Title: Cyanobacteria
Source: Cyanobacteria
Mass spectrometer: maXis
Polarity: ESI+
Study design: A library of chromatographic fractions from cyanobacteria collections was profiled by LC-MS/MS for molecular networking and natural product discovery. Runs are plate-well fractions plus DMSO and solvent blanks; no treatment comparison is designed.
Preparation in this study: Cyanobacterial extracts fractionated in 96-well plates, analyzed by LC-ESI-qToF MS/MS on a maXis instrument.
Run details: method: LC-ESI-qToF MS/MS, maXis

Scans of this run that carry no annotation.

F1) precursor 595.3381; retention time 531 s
++ (8-33%): [537.424, 506.241, 435.214, 301.221, 297.227, 237.142]
+++ (>33%): [593.280, 567.302, 537.276, 527.299, 331.217, 313.205, 296.197, 295.193]

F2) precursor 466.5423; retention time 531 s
+ (<8%): [447.326, 419.341, 393.258, 387.349, 327.196, 313.204, 301.229, 284.044, 211.150, 207.081, 167.964, 128.991, 93.020]
+++ (>33%): [466.536]

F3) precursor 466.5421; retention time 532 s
+ (<8%): [463.764, 457.268, 449.336, 403.343, 331.211, 295.192, 270.316, 255.215, 240.071, 187.143, 185.117, 175.111, 161.095]
+++ (>33%): [466.538]

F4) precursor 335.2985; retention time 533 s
+++ (>33%): [333.274, 297.230, 295.192, 294.239, 267.111, 260.876, 252.207, 239.241, 237.178, 216.092, 213.139, 209.062, 191.183, 137.994]

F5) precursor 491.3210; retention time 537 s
+++ (>33%): [489.348, 412.171, 382.118, 373.215, 360.166, 357.245, 347.325, 304.145, 290.791, 270.317, 242.278, 189.119, 171.115, 123.115]

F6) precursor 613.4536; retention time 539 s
++ (8-33%): [610.259, 540.380, 455.652, 359.216, 357.194, 311.123, 290.136, 284.296, 195.041, 181.166, 175.150]
+++ (>33%): [611.423, 328.230, 327.228]

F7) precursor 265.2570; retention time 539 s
++ (8-33%): [263.086, 233.155, 230.087, 213.080, 203.133, 159.078, 150.993, 137.133, 135.115, 129.072, 121.102]
+++ (>33%): [265.253, 263.123, 247.241]

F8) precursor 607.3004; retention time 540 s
+ (<8%): [605.430, 551.263, 239.116, 185.166, 147.122, 95.048]
++ (8-33%): [604.425, 550.240, 533.255, 340.223, 339.214, 328.230, 322.213]
+++ (>33%): [327.226]

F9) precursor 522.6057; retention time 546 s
+++ (>33%): [520.665, 520.335, 504.307, 461.347, 451.840, 407.296, 391.141, 313.215, 313.180, 271.204, 270.318, 269.232, 189.078, 185.093]

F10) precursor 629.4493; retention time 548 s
++ (8-33%): [514.356, 358.211, 288.924]
+++ (>33%): [627.423, 611.430, 571.390, 513.353, 457.324, 443.302, 429.292, 320.255, 277.222, 261.146, 177.092]

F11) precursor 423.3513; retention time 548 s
+++ (>33%): [421.232, 421.193, 385.095, 335.214, 313.203, 295.196, 269.221, 268.061, 253.104, 193.158, 180.078, 161.188, 151.115, 149.132]

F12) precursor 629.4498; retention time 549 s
+ (<8%): [611.431, 597.406, 487.337, 459.342, 458.323, 443.310, 359.220, 333.204, 261.148, 249.106, 208.110, 149.057]
++ (8-33%): [627.421]
+++ (>33%): [629.440]

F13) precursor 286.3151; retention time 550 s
+ (<8%): [247.237, 225.187, 216.135, 207.040, 183.170, 183.114, 144.101, 133.085, 86.965]
++ (8-33%): [284.298, 190.070, 138.994]
+++ (>33%): [286.311]

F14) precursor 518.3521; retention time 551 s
+++ (>33%): [516.341, 501.342, 277.085, 276.084, 271.088, 270.281, 222.077, 208.057, 196.140, 190.049, 148.035, 147.091, 134.088, 95.050]

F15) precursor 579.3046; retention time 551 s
+++ (>33%): [577.401, 561.283, 560.419, 551.263, 534.275, 463.206, 451.258, 395.247, 347.261, 301.065, 250.745, 207.035, 184.893, 143.073]

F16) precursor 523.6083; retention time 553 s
++ (8-33%): [522.038, 520.578, 473.651, 465.801, 390.861, 341.209, 335.094, 317.027, 304.104, 226.967, 152.955, 146.120, 63.091]
+++ (>33%): [523.601]

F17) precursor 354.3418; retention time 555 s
+++ (>33%): [337.262, 321.958, 314.986, 312.331, 291.147, 282.316, 254.255, 167.054, 158.962, 136.037, 133.101, 111.116, 98.971, 84.039]

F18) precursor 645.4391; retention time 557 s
+ (<8%): [529.353, 430.313, 332.295, 322.146, 246.126, 209.905, 194.141, 185.136]
++ (8-33%): [645.431, 643.414, 429.296, 336.293, 333.295]
+++ (>33%): [335.291]

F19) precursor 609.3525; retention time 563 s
+++ (>33%): [607.464, 582.336, 581.318, 523.299, 522.294, 508.282, 462.256, 422.241, 421.241, 333.221, 327.221, 301.217, 226.950, 194.053]

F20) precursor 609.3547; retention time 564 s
+++ (>33%): [582.318, 581.305, 580.318, 547.401, 508.280, 505.337, 493.270, 465.070, 455.782, 421.233, 293.214, 250.165, 241.992, 149.096]

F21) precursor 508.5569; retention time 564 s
+++ (>33%): [506.555, 506.369, 465.335, 421.302, 389.194, 371.155, 361.174, 340.352, 295.160, 256.260, 235.125, 209.041, 205.194, 141.054]

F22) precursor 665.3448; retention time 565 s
++ (8-33%): [663.406, 661.429, 601.280, 592.296, 575.298, 517.264, 473.226, 460.228, 158.965]
+++ (>33%): [591.293, 590.282, 589.279, 562.289, 561.282]

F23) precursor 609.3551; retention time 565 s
+++ (>33%): [535.308, 522.294, 512.401, 421.238, 357.206, 346.282, 338.252, 197.127, 196.025, 171.117, 155.106, 145.099, 131.087, 91.055]

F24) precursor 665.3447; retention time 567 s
++ (8-33%): [663.434, 662.501, 628.361, 623.189, 602.276, 226.951, 133.103]
+++ (>33%): [663.397, 662.437, 591.291, 590.297, 589.277, 562.283, 561.279]

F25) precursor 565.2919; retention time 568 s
++ (8-33%): [537.257, 479.228, 466.553, 211.043, 169.061, 159.080]
+++ (>33%): [538.289, 537.286, 449.193, 437.223, 436.218, 435.213, 226.951, 158.965]

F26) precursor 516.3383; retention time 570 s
++ (8-33%): [514.540, 514.070, 505.228, 499.323, 498.313, 439.322, 226.952, 214.150, 211.153, 170.101, 162.016, 137.133]
+++ (>33%): [274.066, 219.049]

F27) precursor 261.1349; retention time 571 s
+ (<8%): [259.117, 258.268, 221.982, 214.894, 181.081, 180.942, 178.979, 163.145, 111.076]
++ (8-33%): [259.282, 258.926, 187.802]
+++ (>33%): [261.131]

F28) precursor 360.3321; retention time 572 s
+++ (>33%): [358.251, 322.180, 321.194, 255.154, 226.953, 191.910, 158.964, 143.002, 134.965, 123.100, 122.101, 105.070, 95.085, 68.012]

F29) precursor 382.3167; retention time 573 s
+++ (>33%): [380.300, 367.329, 360.934, 356.242, 340.181, 336.167, 331.216, 311.201, 308.294, 223.069, 173.133, 162.909, 159.123, 155.184]

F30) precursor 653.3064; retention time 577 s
+ (<8%): [550.284]
++ (8-33%): [636.281, 620.922, 620.413, 594.276, 576.270, 566.286, 552.259, 522.284, 504.248, 503.240, 465.225, 451.215]
+++ (>33%): [653.298]

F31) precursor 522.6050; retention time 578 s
++ (8-33%): [464.517, 439.105, 383.211, 360.808, 318.293, 258.039, 250.178, 159.085, 129.994, 57.972]
+++ (>33%): [520.574, 341.139, 270.312, 184.887]

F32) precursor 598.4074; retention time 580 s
+++ (>33%): [596.416, 595.366, 333.315, 293.215, 291.171, 283.258, 271.171, 220.945, 217.111, 187.151, 179.037, 174.939, 166.086, 161.097]

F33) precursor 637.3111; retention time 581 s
++ (8-33%): [587.263, 561.254, 549.265, 532.232, 514.228, 513.229, 503.237, 474.238, 421.236, 362.925]
+++ (>33%): [619.287, 560.274, 559.269, 226.952]

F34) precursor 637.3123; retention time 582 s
++ (8-33%): [588.268, 561.275, 503.244, 487.244, 474.235, 473.232, 459.217, 362.928, 294.942]
+++ (>33%): [620.290, 619.291, 587.261, 560.274, 559.269]

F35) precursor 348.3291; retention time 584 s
+++ (>33%): [345.162, 337.159, 331.220, 307.256, 272.984, 256.150, 225.047, 209.130, 173.133, 171.988]

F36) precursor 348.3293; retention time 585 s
+ (<8%): [346.143, 346.094, 330.072, 323.753, 305.160, 305.101, 291.134, 233.046, 228.984, 203.968, 171.800, 166.104, 158.988]
+++ (>33%): [348.324]

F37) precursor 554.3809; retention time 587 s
+++ (>33%): [552.390, 543.378, 524.821, 517.271, 512.998, 442.909, 417.729, 417.234, 263.164, 214.154, 169.046, 167.073, 137.058, 107.086]

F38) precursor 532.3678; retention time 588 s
++ (8-33%): [530.364, 529.817, 516.438, 475.429, 380.279, 329.237, 280.159, 202.116, 176.139]
+++ (>33%): [530.525, 530.397, 521.856, 465.222, 203.054]

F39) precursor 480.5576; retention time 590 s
+++ (>33%): [478.532, 477.566, 460.405, 441.289, 407.316, 404.325, 350.197, 277.285, 249.146, 212.235, 211.992, 191.180, 151.034, 149.089]

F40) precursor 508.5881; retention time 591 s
+++ (>33%): [506.564, 505.316, 499.359, 463.789, 446.295, 337.934, 335.050, 312.036, 302.174, 269.189, 256.295, 256.262, 242.826, 110.065]

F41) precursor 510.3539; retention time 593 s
+ (<8%): [507.818, 507.561, 493.550, 462.162, 442.366, 391.145, 367.245, 292.268, 280.136, 210.119, 197.081, 173.102]
++ (8-33%): [499.860]
+++ (>33%): [508.579]

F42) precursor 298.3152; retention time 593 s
+++ (>33%): [296.325, 264.288, 227.943, 215.180, 192.177, 184.886, 121.107]

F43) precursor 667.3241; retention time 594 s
++ (8-33%): [550.294]
+++ (>33%): [649.305, 593.275, 575.266, 567.295, 566.288, 549.283, 522.297, 521.290, 503.242, 466.226, 465.227, 422.246, 421.238]

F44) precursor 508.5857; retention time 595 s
+ (<8%): [429.295, 390.233, 380.292, 375.148, 336.258, 316.968, 296.161, 226.950, 210.119]
++ (8-33%): [371.159, 291.263, 272.978, 256.269]
+++ (>33%): [508.579]

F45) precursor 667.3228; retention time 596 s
++ (8-33%): [649.295, 594.289, 567.302, 566.284, 565.275, 550.295, 523.302, 522.297, 521.285, 503.239, 448.261, 422.245, 226.955]
+++ (>33%): [667.315]

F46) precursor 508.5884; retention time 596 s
+++ (>33%): [506.479, 505.348, 444.763, 442.338, 441.374, 441.328, 441.290, 320.913, 308.948, 284.296, 262.906, 257.308, 256.294, 256.264]

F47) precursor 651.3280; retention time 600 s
++ (8-33%): [649.474, 593.432, 578.292, 561.293, 550.289, 503.245, 486.224, 460.231]
+++ (>33%): [634.304, 587.262, 580.305, 560.274, 559.267, 549.285]

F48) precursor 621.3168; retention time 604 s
+ (<8%): [619.456, 619.414, 593.281, 563.300, 541.381, 534.261, 533.258, 473.223, 461.233, 460.221, 447.215]
++ (8-33%): [562.287, 561.284]
+++ (>33%): [621.309]

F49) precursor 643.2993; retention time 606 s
+++ (>33%): [641.358, 640.419, 627.450, 569.316, 539.428, 499.160, 459.339, 433.179, 371.820, 362.914, 348.227, 320.090, 139.123, 139.044]

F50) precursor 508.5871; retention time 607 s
+ (<8%): [506.529, 493.574, 413.272, 393.346, 284.296, 268.304, 259.115, 256.300, 252.878, 165.096, 54.955]
++ (8-33%): [256.264, 226.951]
+++ (>33%): [508.580]

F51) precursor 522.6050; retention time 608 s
+ (<8%): [520.585, 505.374, 493.928, 452.377, 421.313, 385.175, 351.358, 345.755, 300.089, 296.319, 271.323, 186.999]
++ (8-33%): [270.317]
+++ (>33%): [522.597]

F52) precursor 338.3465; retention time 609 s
+ (<8%): [294.804, 268.267, 256.839, 247.238, 240.236, 195.178, 181.156, 163.149, 142.123, 125.093]
++ (8-33%): [321.320, 303.307, 157.141]
+++ (>33%): [338.343]

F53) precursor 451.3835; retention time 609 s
++ (8-33%): [448.313, 371.185, 309.123, 285.155, 226.947, 215.996, 189.013, 179.108, 106.077]
+++ (>33%): [414.279, 413.263, 384.172, 383.727, 123.115]

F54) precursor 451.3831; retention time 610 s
+ (<8%): [449.281, 414.271, 384.367, 373.651, 371.162, 363.264, 363.150, 341.244, 321.156, 306.024, 285.095, 182.896]
++ (8-33%): [413.266]
+++ (>33%): [451.377]

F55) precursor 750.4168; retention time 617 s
+ (<8%): [746.839, 714.395, 695.351, 693.346, 574.428, 510.548, 494.575, 291.195, 226.955]
++ (8-33%): [712.379, 694.347]
+++ (>33%): [711.378, 710.384, 709.378]

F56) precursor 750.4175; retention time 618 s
+ (<8%): [747.841, 746.851, 713.379, 711.506, 709.498, 695.354, 694.342, 693.349, 226.952, 158.962]
++ (8-33%): [712.383]
+++ (>33%): [711.379, 710.382, 709.380]

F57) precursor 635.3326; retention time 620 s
++ (8-33%): [632.438, 607.294, 564.305, 563.297, 533.252, 498.894, 459.208, 363.928, 362.926, 158.962]
+++ (>33%): [562.290, 561.283, 430.912, 226.950]

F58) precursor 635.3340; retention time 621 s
+ (<8%): [607.291, 564.305, 563.300, 562.289, 535.267, 534.258, 533.253, 519.239, 462.235, 461.231, 460.222, 447.218]
++ (8-33%): [561.285]
+++ (>33%): [635.325]

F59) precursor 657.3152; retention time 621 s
++ (8-33%): [655.435, 501.710]
+++ (>33%): [587.284, 586.287, 585.286, 541.239, 540.242, 539.241, 524.820, 483.201, 469.194, 272.090, 252.879, 226.953]

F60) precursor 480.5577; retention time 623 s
+++ (>33%): [478.789, 477.754, 464.523, 439.321, 423.148, 413.264, 343.891, 282.235, 261.124, 228.241, 166.045, 158.962, 117.091, 116.107]

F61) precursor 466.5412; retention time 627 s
+++ (>33%): [463.301, 463.275, 450.264, 427.294, 400.819, 360.287, 352.809, 242.932, 242.282, 230.075, 184.893, 158.968, 149.137, 107.049]

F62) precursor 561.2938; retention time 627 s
++ (8-33%): [559.379, 535.255, 534.255, 520.966, 518.263, 475.240, 474.242, 461.238, 446.246, 282.278, 196.112, 186.110, 168.868]
+++ (>33%): [533.255]

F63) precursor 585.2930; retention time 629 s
++ (8-33%): [554.873, 550.336, 455.325, 454.345, 403.286, 252.890, 235.935, 216.063, 184.887, 135.006, 107.967]
+++ (>33%): [583.406, 582.902, 582.401]

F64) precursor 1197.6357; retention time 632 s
++ (8-33%): [637.330, 635.217, 586.296, 585.288, 565.307, 562.289, 362.923, 226.954, 158.968]
+++ (>33%): [636.329, 635.324, 634.879, 564.306, 563.301]

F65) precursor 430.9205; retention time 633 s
+ (<8%): [429.165, 428.309, 311.292, 309.192, 226.985, 224.999, 217.037, 149.137]
++ (8-33%): [429.310, 252.873, 227.954, 158.962]
+++ (>33%): [226.950]

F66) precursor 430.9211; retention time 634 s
+ (<8%): [429.189, 428.303, 428.247, 363.196, 304.235, 294.944, 281.939, 253.056, 230.038, 95.087]
++ (8-33%): [429.317, 227.955, 158.961]
+++ (>33%): [226.950]

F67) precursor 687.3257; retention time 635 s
+++ (>33%): [685.424, 684.429, 683.438, 644.285, 643.282, 600.259, 599.260, 543.234, 542.220, 528.202, 527.201, 483.216, 293.211, 226.948]

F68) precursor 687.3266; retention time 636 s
++ (8-33%): [543.227, 528.207, 510.198, 483.208]
+++ (>33%): [685.432, 644.287, 643.285, 642.277, 641.267, 559.263, 542.224, 541.220, 527.203, 226.953]

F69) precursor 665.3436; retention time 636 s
++ (8-33%): [661.435, 561.268, 549.281, 531.243, 513.230, 473.236, 362.925, 226.951]
+++ (>33%): [621.288, 620.296, 619.289, 587.261, 560.270, 559.271]

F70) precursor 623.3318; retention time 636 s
++ (8-33%): [621.311, 579.286, 559.263, 553.218, 551.281, 477.216, 476.219, 450.243, 420.877, 384.235]
+++ (>33%): [578.281, 577.278, 550.284, 549.279]

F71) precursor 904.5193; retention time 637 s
++ (8-33%): [902.444, 887.494, 886.497, 808.449, 801.526, 770.852, 702.854, 634.867, 439.038, 430.910, 362.927, 158.963]
+++ (>33%): [904.506, 226.950]

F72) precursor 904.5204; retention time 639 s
++ (8-33%): [901.508, 901.451, 888.488, 860.493, 807.485, 628.223, 462.303, 362.927, 265.961]
+++ (>33%): [770.854, 634.880, 566.890, 494.566, 226.951]

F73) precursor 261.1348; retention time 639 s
+++ (>33%): [259.290, 259.169, 259.098, 219.885, 217.977, 198.230, 190.974, 173.130, 158.168, 157.935, 137.061, 82.919]

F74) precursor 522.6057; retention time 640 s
++ (8-33%): [520.490, 520.360, 456.852, 447.884, 441.304, 401.247, 362.933, 271.322]
+++ (>33%): [520.580, 519.378, 388.849, 320.865, 270.315, 184.889]

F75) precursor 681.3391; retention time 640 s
+ (<8%): [635.284, 608.294, 607.303, 575.263, 480.252, 465.225]
++ (8-33%): [595.280, 550.288, 549.289, 504.252, 503.242]
+++ (>33%): [681.329, 594.279, 593.276]

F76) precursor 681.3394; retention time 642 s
++ (8-33%): [679.453, 649.301, 609.307, 607.295, 550.290, 504.249, 480.252, 465.223, 226.951, 158.966]
+++ (>33%): [594.276, 593.275, 549.285, 503.241]

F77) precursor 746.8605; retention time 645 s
+ (<8%): [744.832, 710.894, 710.483, 709.538, 695.348, 694.368, 693.345, 653.320, 471.152, 226.952]
++ (8-33%): [711.382, 710.384]
+++ (>33%): [709.378]

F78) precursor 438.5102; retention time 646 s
+++ (>33%): [436.375, 436.327, 435.369, 371.161, 369.235, 284.826, 283.306, 269.043, 268.903, 242.285, 214.247, 186.225, 179.103, 152.093]

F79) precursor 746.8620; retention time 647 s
+ (<8%): [746.852, 744.832, 744.095, 694.351, 693.344, 653.319, 609.798, 563.467, 494.562, 226.949, 200.950]
++ (8-33%): [711.377]
+++ (>33%): [710.383, 709.380]

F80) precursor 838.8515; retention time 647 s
++ (8-33%): [836.559, 702.860, 636.871, 635.879, 634.871, 439.177, 389.780, 362.926, 294.935, 251.808, 158.965]
+++ (>33%): [566.890, 430.911, 226.952]

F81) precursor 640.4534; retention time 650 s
+++ (>33%): [637.968, 637.391, 637.350, 607.883, 569.319, 507.140, 456.855, 437.897, 362.932, 311.291, 268.958, 235.202, 181.086, 158.960]

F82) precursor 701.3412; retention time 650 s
++ (8-33%): [542.222, 509.190]
+++ (>33%): [657.294, 656.292, 655.285, 583.270, 557.244, 556.238, 555.244, 541.220, 430.912, 362.927, 226.953, 158.964]

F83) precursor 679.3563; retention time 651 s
++ (8-33%): [677.496, 677.441, 635.299, 633.304, 588.268, 587.262, 578.283, 577.280, 561.270, 560.273, 503.239, 158.965]
+++ (>33%): [679.348, 559.269]

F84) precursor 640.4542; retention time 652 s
+++ (>33%): [638.690, 637.955, 637.320, 510.597, 466.329, 387.262, 320.862, 301.211, 283.264, 247.137, 232.891, 227.967, 226.948, 173.151]

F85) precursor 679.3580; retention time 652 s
++ (8-33%): [677.454, 634.322, 588.261, 587.267, 550.272, 549.285, 503.241, 485.223, 473.245, 459.214, 320.860]
+++ (>33%): [633.308, 560.273, 559.268]

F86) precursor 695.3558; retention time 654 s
+ (<8%): [633.390, 595.427, 479.372]
++ (8-33%): [693.660, 649.473, 575.413, 550.432, 549.430, 504.376, 503.378, 363.017]
+++ (>33%): [693.428, 594.436, 593.433]

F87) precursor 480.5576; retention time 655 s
++ (8-33%): [477.520, 459.451, 447.718, 443.413, 419.721, 398.240, 267.220, 227.004, 200.160, 188.095, 184.944, 106.992, 106.976]
+++ (>33%): [441.413]

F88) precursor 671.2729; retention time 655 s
++ (8-33%): [595.390]
+++ (>33%): [669.640, 667.554, 656.429, 655.437, 654.417, 653.422, 640.625, 623.384, 621.391, 594.392, 593.386, 586.422, 521.313]

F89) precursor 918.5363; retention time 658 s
+++ (>33%): [815.952, 809.534, 781.995, 652.036, 640.442, 579.408, 537.365, 496.715, 495.696, 494.693, 431.029, 363.016, 242.985, 227.009]

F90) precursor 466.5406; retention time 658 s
+++ (>33%): [464.537, 463.399, 421.442, 421.279, 411.095, 394.154, 330.331, 301.258, 266.043, 243.989, 235.808, 227.003, 197.773, 159.004]

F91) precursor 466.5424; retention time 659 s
+++ (>33%): [463.766, 463.278, 353.822, 352.793, 265.958, 252.860, 249.165, 226.948, 199.094, 187.082, 160.963, 159.122, 129.983, 107.964]
